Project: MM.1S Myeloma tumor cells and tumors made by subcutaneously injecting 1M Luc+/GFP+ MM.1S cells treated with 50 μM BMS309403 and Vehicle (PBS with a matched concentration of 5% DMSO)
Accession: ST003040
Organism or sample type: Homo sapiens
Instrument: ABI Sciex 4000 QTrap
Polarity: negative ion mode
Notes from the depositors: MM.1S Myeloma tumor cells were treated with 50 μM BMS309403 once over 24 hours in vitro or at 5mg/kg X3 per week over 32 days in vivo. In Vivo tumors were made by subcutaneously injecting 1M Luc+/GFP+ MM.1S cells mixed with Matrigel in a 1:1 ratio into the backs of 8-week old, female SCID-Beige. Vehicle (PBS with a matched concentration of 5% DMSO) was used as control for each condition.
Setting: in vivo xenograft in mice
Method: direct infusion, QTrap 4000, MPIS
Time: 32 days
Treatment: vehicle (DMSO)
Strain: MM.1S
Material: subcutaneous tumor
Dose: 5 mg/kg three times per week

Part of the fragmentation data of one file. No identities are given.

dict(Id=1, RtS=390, peaks={845.2000: 41, 835.0000: 51, 821.2000: 34, 791.2000: 37, 791.0000: 51, 790.7360: 50, 789.2000: 66, 789.0000: 74, 788.7308: 100, 767.2000: 53, 767.0000: 66, 766.7309: 53, 746.7177: 29, 745.2762: 57, 745.0000: 41, 744.7169: 56, 743.0000: 43, 742.7407: 56})

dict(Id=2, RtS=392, peaks={835.0000: 41, 821.0000: 43, 791.2000: 39, 791.0000: 56, 790.7256: 50, 789.2000: 72, 789.0000: 98, 788.7267: 83, 787.0000: 41, 767.2765: 39, 767.0000: 85, 766.7255: 59, 745.2781: 72, 745.0000: 100, 744.7321: 69, 743.2667: 44, 743.0000: 65, 742.7306: 59})

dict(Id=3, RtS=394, peaks={796.8000: 30, 791.4000: 30, 777.3333: 40, 775.8000: 30, 775.0000: 30, 769.0000: 20, 767.0000: 20, 750.0000: 20, 749.2000: 100, 748.8000: 40, 748.4000: 30, 747.0000: 30, 745.0000: 30, 744.6000: 20, 725.2000: 20, 723.8000: 20, 638.2000: 20, 605.8000: 20})

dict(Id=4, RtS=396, peaks={829.0000: 50, 823.6000: 50, 793.8000: 50, 793.4000: 75, 778.6000: 25, 777.8000: 50, 776.8000: 50, 768.2000: 25, 766.8000: 25, 755.2000: 50, 753.2000: 25, 752.6667: 50, 752.2000: 25, 751.2000: 25, 751.0000: 100, 750.8000: 25, 750.4000: 25, 588.6000: 50})

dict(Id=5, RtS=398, peaks={879.0000: 50, 874.4000: 50, 871.6000: 50, 848.2000: 50, 833.6000: 100, 816.8000: 50, 809.4000: 50, 807.2000: 100, 803.0000: 50, 796.8000: 50, 785.2000: 50, 783.8000: 50, 754.8000: 50, 733.8000: 50, 724.8000: 100, 715.6000: 50, 709.4000: 50, 411.2000: 50})

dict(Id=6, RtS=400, peaks={859.8000: 67, 833.2000: 100, 833.0000: 67, 802.6000: 67, 760.0000: 67, 758.0000: 67, 757.4000: 67, 756.8000: 100, 754.6000: 67, 730.2000: 67, 728.2000: 33, 715.0000: 33, 714.8000: 33, 653.8000: 67, 637.6000: 33, 612.2000: 33, 558.6000: 100, 523.2000: 33})

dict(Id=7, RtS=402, peaks={886.7000: 67, 886.2000: 100, 885.8000: 67, 885.4000: 67, 847.4000: 67, 837.6000: 67, 802.4000: 67, 789.8000: 67, 728.2000: 67, 720.0000: 33, 717.8000: 67, 701.8000: 33, 701.4000: 67, 624.8000: 33, 599.2000: 33, 597.7000: 33, 593.2000: 33, 536.6000: 67})

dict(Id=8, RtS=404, peaks={883.8000: 40, 875.0000: 40, 867.2000: 40, 864.6000: 40, 843.0000: 20, 840.2000: 20, 816.4000: 20, 813.0000: 40, 797.0000: 20, 794.2000: 20, 763.2000: 20, 762.6000: 20, 750.0000: 20, 748.8000: 20, 737.2000: 20, 720.7000: 20, 673.4000: 100, 578.6000: 20})

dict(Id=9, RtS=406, peaks={841.2986: 42, 841.0000: 43, 840.7226: 43, 768.0000: 30, 767.7300: 30, 767.2000: 48, 767.0000: 100, 766.7283: 67, 765.0000: 30, 751.2000: 48, 751.0000: 48, 750.7149: 31, 749.0000: 50, 748.7333: 43, 724.0000: 28, 723.2667: 66, 723.0000: 100, 722.7065: 74})

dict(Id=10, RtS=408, peaks={869.2000: 37, 869.0000: 35, 843.0000: 53, 769.2000: 59, 769.0000: 49, 768.7148: 63, 767.0000: 55, 753.0000: 39, 752.8000: 43, 752.0000: 33, 751.6667: 33, 751.2000: 37, 751.0000: 67, 750.7415: 59, 725.2698: 57, 725.0000: 100, 724.7241: 100, 724.4000: 37})

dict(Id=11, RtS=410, peaks={872.2000: 31, 870.8000: 31, 847.0000: 26, 846.2571: 26, 845.2769: 82, 845.0000: 100, 844.7308: 44, 821.0000: 26, 820.6572: 26, 771.2625: 28, 770.3294: 28, 769.6800: 23, 769.2000: 64, 769.0000: 67, 768.7158: 85, 752.8000: 31, 744.0000: 23, 743.0000: 26})

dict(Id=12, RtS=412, peaks={873.2000: 50, 873.0000: 36, 871.0000: 41, 847.7067: 36, 847.2625: 100, 847.0000: 86, 846.7360: 77, 815.0000: 32, 773.0000: 32, 772.0000: 23, 771.2000: 68, 771.0000: 77, 770.7125: 41, 755.2750: 23, 755.0000: 32, 729.2000: 27, 728.6769: 36, 408.4000: 27})
